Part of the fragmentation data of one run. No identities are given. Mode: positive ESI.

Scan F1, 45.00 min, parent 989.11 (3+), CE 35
1406.63 = 0.316; 1239.23 = 0.176; 1163.76 = 0.148; 1139.32 = 1.000; 1130.47 = 0.153; 1089.71 = 0.364; 788.50 = 0.149; 780.57 = 0.372; 689.31 = 0.226; 672.53 = 0.173

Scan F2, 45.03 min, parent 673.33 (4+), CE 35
965.69 = 0.177; 826.75 = 0.216; 769.93 = 1.000; 726.33 = 0.221; 660.78 = 0.175; 655.12 = 0.327; 627.34 = 0.269; 620.42 = 0.169; 576.86 = 0.575; 520.31 = 0.272

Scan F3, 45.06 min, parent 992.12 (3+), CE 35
1559.72 = 0.243; 1415.56 = 0.466; 1164.65 = 0.307; 1163.59 = 1.000; 975.56 = 0.234; 974.62 = 0.312; 973.75 = 0.240; 906.61 = 0.813; 897.57 = 0.225; 780.44 = 0.564

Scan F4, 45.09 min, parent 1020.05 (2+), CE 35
1469.80 = 0.449; 1355.83 = 0.846; 1044.71 = 1.000; 1002.76 = 0.696; 1001.76 = 0.473; 995.42 = 0.568; 943.70 = 0.463; 830.48 = 0.489; 602.49 = 0.623; 489.33 = 0.486

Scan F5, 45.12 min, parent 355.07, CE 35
339.06 = 0.038; 337.10 = 0.039; 336.31 = 0.022; 284.85 = 0.145; 269.06 = 0.014; 267.01 = 1.000

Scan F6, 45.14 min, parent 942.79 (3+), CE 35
1341.56 = 0.203; 1276.56 = 0.149; 1180.21 = 0.359; 1073.24 = 0.195; 926.62 = 0.195; 924.74 = 0.203; 923.41 = 0.161; 920.92 = 0.286; 891.05 = 0.155; 871.55 = 1.000

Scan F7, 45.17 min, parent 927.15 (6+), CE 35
1201.27 = 0.810; 1157.83 = 0.659; 1129.63 = 0.709; 1008.94 = 0.414; 968.42 = 0.570; 957.48 = 0.485; 903.91 = 1.000; 882.15 = 0.491; 858.51 = 0.461; 758.51 = 0.400

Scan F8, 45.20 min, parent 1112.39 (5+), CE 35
1343.61 = 0.583; 1326.12 = 0.718; 1282.07 = 0.601; 1225.55 = 0.639; 1224.87 = 0.993; 1220.51 = 0.461; 1196.24 = 0.833; 1171.82 = 0.854; 1053.31 = 1.000; 959.11 = 0.721

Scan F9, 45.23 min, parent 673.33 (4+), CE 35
826.75 = 0.356; 770.15 = 1.000; 727.05 = 0.113; 726.44 = 0.205; 660.76 = 0.150; 627.50 = 0.214; 620.45 = 0.217; 577.02 = 0.601; 571.06 = 0.126; 520.23 = 0.198

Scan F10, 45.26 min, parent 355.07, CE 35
339.05 = 0.048; 337.05 = 0.055; 336.10 = 0.014; 284.83 = 0.168; 269.06 = 0.015; 266.96 = 1.000

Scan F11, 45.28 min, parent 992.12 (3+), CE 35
1416.51 = 0.218; 1415.50 = 0.396; 1164.68 = 0.486; 1163.60 = 1.000; 907.19 = 0.610; 906.40 = 0.363; 866.49 = 0.197; 850.18 = 0.280; 781.12 = 0.301; 780.41 = 0.369

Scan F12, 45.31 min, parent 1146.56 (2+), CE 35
1797.72 = 0.258; 1589.78 = 0.333; 1588.74 = 1.000; 1501.72 = 0.495; 1414.69 = 0.459; 1267.70 = 0.565; 907.51 = 0.521; 808.52 = 0.568; 594.37 = 0.251; 495.31 = 0.388

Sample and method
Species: Homo sapiens
Mass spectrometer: Thermo LTQ XL
Sample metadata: material: sweat; fraction: gel slice C; method: gel loaded with 2ug_Protein; treatment: exercise on treadmill; chromatography: Reversed phase; Easy-Spray PepMap 50µm x 150µm, 100Å, 2µm
Dataset: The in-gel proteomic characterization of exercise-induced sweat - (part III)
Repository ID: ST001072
